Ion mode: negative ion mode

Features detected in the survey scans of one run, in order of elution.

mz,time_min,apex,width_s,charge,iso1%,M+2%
1465.131,4.90,3.3e1,8,1,112,104
393.978,4.90,2.5e1,5,-,-,-
121.028,4.90,2.4e1,9,-,-,-
238.049,4.90,6.8e1,4,-,-,-
224.438,4.90,6.1e1,3,-,-,-
1699.879,4.90,5.8e1,2,2,173,-
727.135,4.90,4.3e1,3,-,-,-
1869.925,4.90,3.9e1,2,-,-,-
135.043,4.90,3.6e1,4,-,-,-
808.319,4.90,3.5e1,4,-,-,-
153.051,4.90,3.5e1,5,-,-,-
1414.210,4.90,3.5e1,2,-,-,-
1410.228,4.90,3.4e1,4,-,-,-
1066.143,4.90,2.2e1,5,-,-,-
271.052,4.90,2.1e1,4,-,-,-
807.305,4.91,7.4e1,4,-,-,-
1412.247,4.91,6.1e1,4,-,-,-
1042.189,4.91,4.6e1,4,1,80,-
1077.157,4.91,4.3e1,6,-,-,-
693.128,4.91,3.1e1,5,-,-,-
1807.241,4.91,2.7e1,4,-,-,-
1390.319,4.91,1.8e1,3,-,-,-
889.309,4.91,1.8e1,4,-,-,-
115.923,4.91,1.4e1,11,-,-,-
1090.143,4.91,1.2e1,6,-,-,-
342.110,4.92,8.2e1,4,-,-,-
447.128,4.92,7.1e1,8,-,-,-
705.115,4.92,5.2e1,4,-,-,-
747.051,4.92,4.3e1,4,-,-,-
153.055,4.92,4.1e1,6,-,-,-
1083.144,4.92,2.9e1,4,-,-,-
585.118,4.92,2.1e1,3,-,-,-
780.037,4.92,2.0e1,6,-,-,-
1098.115,4.92,1.2e1,4,-,-,-
1105.123,4.92,1.2e1,5,-,-,-
396.968,4.93,6.4e1,6,-,-,-
749.066,4.93,4.1e1,8,-,-,-
764.050,4.93,3.7e1,5,-,-,-
1079.123,4.93,3.4e1,8,-,-,-
463.122,4.93,3.3e1,4,-,-,-
777.064,4.93,3.1e1,4,-,-,-
770.046,4.93,2.9e1,8,-,-,-
1089.123,4.93,2.2e1,3,-,-,-
768.040,4.94,7.3e1,7,-,-,-
739.054,4.94,7.2e1,7,-,-,-
358.031,4.94,3.1e1,10,-,-,-
877.398,4.94,1.8e1,6,-,-,-
137.013,4.95,3.7e1,6,-,-,-
778.051,4.95,2.3e1,4,-,-,-
170.832,4.95,2.2e1,6,-,-,-
457.982,4.95,2.0e1,4,-,-,-
611.146,4.95,1.9e1,3,-,-,-
823.302,4.95,1.6e1,3,-,-,-
577.153,4.96,6.2e1,3,-,-,-
617.067,4.96,3.6e1,4,-,-,-
945.260,4.96,2.6e1,4,1,51,-
419.131,4.96,2.3e1,3,-,-,-
807.028,4.96,1.3e1,3,-,-,-
464.943,4.96,4.2e1,5,-,-,-
700.124,4.96,3.2e1,6,-,-,-
1110.083,4.96,2.0e1,4,-,-,-
771.024,4.96,1.6e1,5,-,-,-
490.956,4.96,1.1e1,3,-,-,-
729.068,4.97,7.2e1,4,-,-,-
719.087,4.97,5.4e1,4,-,-,-
1111.092,4.97,2.4e1,6,-,-,-
713.139,4.97,1.7e1,4,-,-,-
773.035,4.97,1.2e1,4,-,-,-
1126.061,4.98,8.1e1,5,1,77,-
421.993,4.98,7.0e1,11,-,-,-
207.032,4.98,4.6e1,4,-,-,-
143.951,4.98,3.3e1,3,-,-,-
150.030,4.98,3.2e1,4,-,-,-
1463.135,4.98,2.0e1,4,-,-,-
230.903,4.98,2.0e1,4,-,-,-
371.063,4.98,2.0e1,3,-,-,-
1468.149,4.98,1.9e1,2,-,-,-
221.900,4.98,1.8e1,4,-,-,-
1137.069,4.98,1.6e1,5,-,-,-
1125.068,4.99,7.0e1,4,-,-,-
439.990,4.99,7.0e1,5,-,-,-
534.169,4.99,4.3e1,3,-,-,-
633.201,4.99,4.3e1,2,-,-,-
116.006,4.99,4.1e1,4,-,-,-
779.043,4.99,2.5e1,4,-,-,-
1357.261,4.99,2.4e1,4,-,-,-
721.089,4.99,1.2e1,4,-,-,-
716.043,5.00,5.3e1,6,-,-,-
562.121,5.00,5.1e1,6,-,-,-
499.910,5.00,4.5e1,3,-,-,-
764.061,5.00,3.8e1,4,-,-,-
1096.114,5.00,3.3e1,4,-,-,-
1077.139,5.00,2.7e1,4,-,-,-
774.028,5.00,1.8e1,5,-,-,-
688.087,5.00,1.2e1,3,-,-,-
710.132,5.00,1.0e1,3,-,-,-
563.138,5.01,4.8e1,5,-,-,-
187.943,5.01,3.0e1,6,-,-,-
785.990,5.01,2.9e1,5,-,-,-
767.040,5.01,2.5e1,4,-,-,-
463.133,5.01,1.8e1,4,-,-,-
467.934,5.01,2.8e1,6,-,-,-
615.205,5.01,2.1e1,5,-,-,-
466.936,5.01,2.0e1,4,-,-,-
442.086,5.02,5.5e1,3,-,-,-
447.118,5.02,5.0e1,4,-,-,-
187.940,5.02,3.5e1,5,-,-,-
348.998,5.02,2.6e1,4,-,-,-
845.256,5.02,2.1e1,3,-,-,-
469.212,5.02,2.1e1,5,-,-,-
183.018,5.02,1.8e1,3,-,-,-
807.048,5.02,1.2e1,4,-,-,-
231.930,5.03,2.0e1,3,-,-,-
717.262,5.03,1.6e1,6,-,-,-
931.248,5.03,1.5e1,5,-,-,-
796.998,5.03,9.1e0,4,-,-,-
174.826,5.03,9.1e0,3,-,-,-
170.835,5.04,2.0e1,6,-,-,-
856.350,5.04,1.5e1,6,-,-,-
557.245,5.05,1.8e1,6,-,-,-
127.075,5.05,1.2e1,3,-,-,-
558.139,5.06,3.3e1,4,-,-,-
611.133,5.07,1.5e1,6,-,-,-
753.228,5.07,5.0e1,12,-,-,-
505.137,5.07,2.8e1,4,-,-,-
161.045,5.07,1.3e1,2,-,-,-
811.276,5.07,8.2e0,4,-,-,-
618.109,5.08,3.9e1,4,-,-,-
672.257,5.08,2.8e1,2,-,-,-
389.122,5.09,8.3e1,6,-,-,-
163.041,5.09,6.2e1,4,-,-,-
732.069,5.09,4.8e1,6,-,-,-
537.328,5.09,1.9e1,9,-,-,-
341.104,5.09,1.7e1,3,-,-,-
777.051,5.09,1.3e1,3,-,-,-
561.120,5.10,3.1e1,3,-,-,-
505.130,5.10,2.7e1,8,-,-,-
617.271,5.10,1.4e1,7,-,-,-
115.918,5.10,1.3e1,11,-,-,-
203.072,5.12,1.6e1,3,-,-,-
532.085,5.12,6.1e1,4,-,-,-
417.149,5.12,4.4e1,4,-,-,-
445.112,5.12,2.9e1,8,-,-,-
568.068,5.12,2.0e1,4,-,-,-
189.016,5.13,3.1e1,7,-,-,-
367.175,5.13,3.0e1,4,-,-,-
656.101,5.13,2.8e1,3,-,-,-
723.138,5.13,1.7e1,6,-,-,-
149.023,5.13,9.1e0,8,-,-,-
409.189,5.14,5.2e1,4,-,-,-
514.113,5.14,2.4e1,4,-,-,-
170.834,5.14,2.1e1,5,-,-,-
983.350,5.15,1.0e1,7,-,-,-
535.314,5.16,3.5e1,4,-,-,-
610.091,5.16,1.7e1,5,-,-,-
387.152,5.17,2.9e1,4,-,-,-
681.136,5.17,9.1e0,3,-,-,-
535.305,5.18,3.6e1,3,-,-,-
518.129,5.18,1.0e1,6,-,-,-
434.051,5.19,8.5e1,4,-,-,-
533.159,5.19,3.8e1,4,-,-,-
349.061,5.19,3.2e1,3,-,-,-
101.025,5.20,2.2e1,4,-,-,-
371.113,5.20,1.8e1,4,-,-,-
168.838,5.20,1.7e1,4,-,-,-
113.025,5.20,1.1e1,3,-,-,-
809.332,5.21,1.0e1,5,-,-,-
996.339,5.23,3.3e1,3,-,-,-
115.924,5.23,1.3e1,12,-,-,-
980.346,5.23,8.3e1,6,-,-,-
981.363,5.23,3.3e1,4,-,-,-
577.154,5.23,2.3e1,4,-,-,-
119.049,5.24,2.1e1,3,-,-,-
528.000,5.25,5.2e1,4,-,-,-
363.904,5.25,3.9e1,4,-,-,-
248.983,5.25,2.3e1,3,-,-,-
756.068,5.25,1.9e1,2,-,-,-
222.056,5.26,1.7e1,6,-,-,-
172.831,5.26,1.5e1,8,-,-,-
769.032,5.27,1.3e1,4,-,-,-
1140.252,5.27,1.2e1,3,-,-,-
791.244,5.27,9.3e0,3,-,-,-
824.288,5.27,8.1e0,6,-,-,-
163.041,5.27,8.1e0,4,-,-,-
414.084,5.28,3.5e1,5,-,-,-
416.102,5.28,3.4e1,5,-,-,-
942.245,5.28,1.1e1,3,-,-,-
466.091,5.29,8.5e1,3,-,-,-
229.020,5.29,8.1e0,3,-,-,-
116.930,5.29,4.5e1,7,-,-,-
119.053,5.29,2.1e1,3,-,-,-
754.236,5.29,1.5e1,6,-,-,-
518.022,5.29,1.2e1,5,-,-,-
623.171,5.30,1.6e1,3,-,-,-
189.020,5.30,1.1e1,4,-,-,-
532.083,5.31,4.7e1,7,1,53,-
679.141,5.31,3.0e1,3,-,-,-
535.140,5.34,3.7e1,4,-,-,-
535.302,5.34,2.0e1,6,-,-,-
195.064,5.34,1.9e1,4,-,-,-
445.108,5.34,1.3e1,5,-,-,-
558.219,5.34,5.1e1,7,-,-,-
170.833,5.34,2.8e1,15,-,-,-
172.833,5.34,2.1e1,16,-,-,-
447.058,5.35,1.6e1,6,-,-,-
579.340,5.35,1.6e1,4,-,-,-
492.101,5.35,1.3e1,4,-,-,-
103.919,5.35,1.1e1,5,-,-,-
821.326,5.36,7.4e1,6,1,51,-
168.839,5.36,1.5e1,4,-,-,-
837.321,5.37,8.0e1,6,-,-,-
468.045,5.37,3.0e1,3,-,-,-
823.310,5.37,2.6e1,5,-,-,-
825.294,5.37,1.0e1,4,-,-,-
743.260,5.37,1.0e1,7,-,-,-
137.009,5.38,4.8e1,26,-,-,-
757.242,5.38,3.3e1,7,1,56,-
654.179,5.38,8.1e0,4,-,-,-
761.262,5.39,2.0e1,4,-,-,-
559.227,5.40,2.0e1,4,-,-,-
101.025,5.40,1.5e1,5,-,-,-
183.015,5.40,1.4e1,4,-,-,-
223.094,5.40,6.6e1,3,-,-,-
484.070,5.40,5.2e1,7,-,-,-
759.265,5.40,1.9e1,5,-,-,-
517.129,5.40,1.8e1,6,-,-,-
577.156,5.40,1.8e1,5,-,-,-
162.983,5.40,1.1e1,9,-,-,-
731.057,5.41,2.2e1,8,-,-,-
135.116,5.41,2.0e1,5,-,-,-
179.106,5.42,6.0e1,6,-,-,-
469.192,5.42,4.7e1,3,-,-,-
367.099,5.42,4.7e1,4,-,-,-
730.041,5.42,2.4e1,9,-,-,-
1236.276,5.43,4.3e1,3,1,100,45
689.070,5.43,3.8e1,3,-,-,-
607.151,5.43,2.2e1,4,-,-,-
623.153,5.43,2.0e1,3,-,-,-
611.130,5.43,1.5e1,8,-,-,-
727.024,5.43,1.5e1,3,-,-,-
683.059,5.44,2.3e1,6,-,-,-
694.084,5.44,2.1e1,6,-,-,-
930.254,5.44,9.1e0,3,-,-,-
536.305,5.44,9.1e0,6,-,-,-
178.975,5.44,8.1e0,6,-,-,-
737.098,5.45,6.4e1,6,1,40,-
613.153,5.45,4.7e1,4,-,-,-
349.090,5.45,4.6e1,3,-,-,-
718.041,5.45,2.2e1,3,-,-,-
728.044,5.45,1.8e1,4,-,-,-
853.013,5.45,1.5e1,5,-,-,-
161.047,5.45,1.2e1,6,-,-,-
115.004,5.45,1.0e1,7,-,-,-
681.069,5.45,3.5e1,4,-,-,-
716.038,5.45,2.6e1,4,-,-,-
561.331,5.45,9.1e0,4,-,-,-
168.836,5.46,1.6e1,16,-,-,-
614.146,5.46,1.2e1,3,-,-,-
621.345,5.47,1.7e1,7,-,-,-
117.928,5.47,1.2e1,7,-,-,-
537.333,5.47,1.1e1,4,-,-,-
660.268,5.48,3.0e1,4,-,-,-
869.328,5.48,1.6e1,4,-,-,-
492.097,5.48,1.1e1,7,-,-,-
821.316,5.49,1.0e1,7,-,-,-
599.232,5.50,9.1e0,3,-,-,-
125.867,5.51,9.1e0,6,-,-,-
187.097,5.52,2.2e1,4,-,-,-
730.045,5.52,1.8e1,6,-,-,-
691.086,5.54,2.4e1,3,-,-,-
447.125,5.54,1.0e1,5,-,-,-
257.125,5.55,5.3e1,6,-,-,-
535.311,5.55,3.9e1,17,-,-,-
301.117,5.55,1.6e1,5,-,-,-
826.318,5.55,1.2e1,3,-,-,-
690.084,5.56,2.5e1,3,-,-,-
549.246,5.56,1.0e1,3,-,-,-
257.131,5.56,5.2e1,4,-,-,-
122.060,5.56,1.0e1,4,-,-,-
145.931,5.56,9.1e0,4,-,-,-
451.068,5.57,1.0e1,5,-,-,-
134.987,5.57,8.1e0,4,-,-,-
837.319,5.58,9.1e0,5,-,-,-
867.305,5.59,1.6e1,4,-,-,-
951.329,5.59,1.0e1,5,-,-,-
102.950,5.60,1.5e1,5,-,-,-
765.381,5.61,1.1e1,4,-,-,-
681.359,5.62,2.2e1,6,-,-,-
117.926,5.62,1.1e1,5,-,-,-
471.197,5.62,2.1e1,6,-,-,-
837.305,5.62,1.2e1,4,-,-,-
523.347,5.63,4.8e1,8,1,36,-
577.329,5.63,1.6e1,5,-,-,-
103.920,5.63,1.1e1,7,-,-,-
125.876,5.64,1.6e1,5,-,-,-
486.088,5.65,2.7e1,5,-,-,-
181.124,5.66,3.9e1,6,-,-,-
388.176,5.66,1.3e1,5,-,-,-
127.872,5.66,9.1e0,6,-,-,-
621.344,5.67,1.7e1,7,-,-,-
162.985,5.67,1.1e1,7,-,-,-
134.986,5.67,1.0e1,7,-,-,-
225.113,5.67,8.4e1,7,-,-,-
168.838,5.68,1.6e1,12,-,-,-
519.315,5.68,1.6e1,4,-,-,-
181.121,5.69,3.2e1,6,-,-,-
103.917,5.70,1.0e1,2,-,-,-
162.979,5.70,9.1e0,5,-,-,-
112.984,5.71,3.0e1,4,-,-,-
521.339,5.72,6.4e1,5,-,-,-
183.019,5.72,1.9e1,8,-,-,-
162.840,5.72,9.1e0,6,-,-,-
544.174,5.73,2.8e1,5,-,-,-
112.988,5.73,2.8e1,5,-,-,-
690.085,5.73,2.3e1,5,-,-,-
836.341,5.73,1.3e1,7,-,-,-
575.137,5.73,6.4e1,5,-,-,-
509.086,5.73,2.5e1,3,-,-,-
730.054,5.73,2.0e1,5,-,-,-
573.143,5.73,1.7e1,7,-,-,-
699.088,5.73,1.1e1,5,-,-,-
521.325,5.74,5.5e1,6,-,-,-
546.104,5.74,5.0e1,6,-,-,-
555.109,5.74,2.7e1,6,1,44,-
563.161,5.74,8.1e0,4,-,-,-
117.926,5.74,8.1e0,5,-,-,-
223.059,5.75,8.2e1,7,-,-,-
736.091,5.75,7.8e1,4,-,-,-
691.087,5.75,6.6e1,4,-,-,-
367.103,5.75,6.0e1,6,-,-,-
170.835,5.75,1.9e1,6,-,-,-
707.136,5.75,1.7e1,6,-,-,-
133.010,5.75,1.5e1,8,-,-,-
657.113,5.75,1.4e1,4,-,-,-
680.134,5.75,1.0e1,4,-,-,-
554.108,5.77,3.4e1,5,-,-,-
763.313,5.77,3.0e1,4,-,-,-
726.081,5.77,2.3e1,4,-,-,-
100.935,5.77,1.3e1,4,-,-,-
743.065,5.77,9.1e0,3,-,-,-
619.322,5.78,1.9e1,3,-,-,-
745.307,5.78,2.8e1,6,-,-,-
779.325,5.78,1.6e1,5,-,-,-
160.838,5.78,1.0e1,5,-,-,-
115.919,5.80,1.6e1,11,-,-,-
619.336,5.81,1.7e1,6,-,-,-
839.295,5.82,1.5e1,4,-,-,-
520.058,5.83,2.1e1,2,-,-,-
172.829,5.83,1.9e1,4,-,-,-
102.949,5.83,1.8e1,9,-,-,-
162.838,5.83,9.9e0,5,-,-,-
623.336,5.83,9.1e0,4,-,-,-
554.103,5.84,2.4e1,4,-,-,-
537.319,5.84,1.1e1,9,-,-,-
723.397,5.84,1.0e1,5,-,-,-
103.916,5.84,8.1e0,3,-,-,-
464.102,5.85,6.4e1,6,-,-,-
555.112,5.85,2.1e1,4,-,-,-
561.327,5.85,1.2e1,3,-,-,-
179.102,5.85,1.1e1,6,-,-,-
677.132,5.86,3.2e1,12,-,-,-
546.106,5.87,5.2e1,2,1,41,-
577.314,5.87,1.7e1,4,-,-,-
179.109,5.87,1.4e1,4,-,-,-
117.930,5.87,1.0e1,6,-,-,-
178.977,5.87,8.1e0,5,-,-,-
168.838,5.89,1.7e1,3,-,-,-
358.023,5.89,1.5e1,3,-,-,-
523.338,5.89,3.8e1,6,-,-,-
162.985,5.89,1.2e1,5,-,-,-
543.165,5.90,1.7e1,5,-,-,-
125.873,5.90,1.5e1,5,-,-,-
146.940,5.90,1.5e1,7,-,-,-
100.929,5.90,1.4e1,4,-,-,-
582.073,5.90,1.2e1,4,-,-,-
172.833,5.91,2.5e1,12,-,-,-
102.951,5.91,1.7e1,11,-,-,-
851.334,5.92,5.6e1,4,-,-,-
173.870,5.92,9.1e0,5,-,-,-
852.325,5.93,2.5e1,5,-,-,-
603.317,5.93,8.1e0,4,-,-,-
521.332,5.94,7.2e1,13,-,-,-
491.123,5.94,4.4e1,6,-,-,-
137.009,5.94,4.3e1,22,-,-,-
223.060,5.94,2.6e1,5,-,-,-
103.920,5.94,1.1e1,2,-,-,-
535.308,5.94,1.3e1,5,-,-,-
183.012,5.94,1.3e1,7,-,-,-
835.349,5.97,7.5e1,4,1,57,-
345.911,5.97,1.6e1,4,-,-,-
495.103,5.98,5.6e1,3,-,-,-
481.103,5.98,4.3e1,6,-,-,-
521.338,5.98,4.1e1,5,-,-,-
985.159,5.98,2.5e1,3,-,-,-
160.845,5.98,9.1e0,5,-,-,-
975.208,5.99,8.4e1,4,-,-,-
977.197,5.99,8.4e1,4,1,39,-
1007.139,5.99,7.4e1,5,-,-,-
476.621,5.99,5.0e1,4,-,-,-
969.231,5.99,4.2e1,6,-,-,-
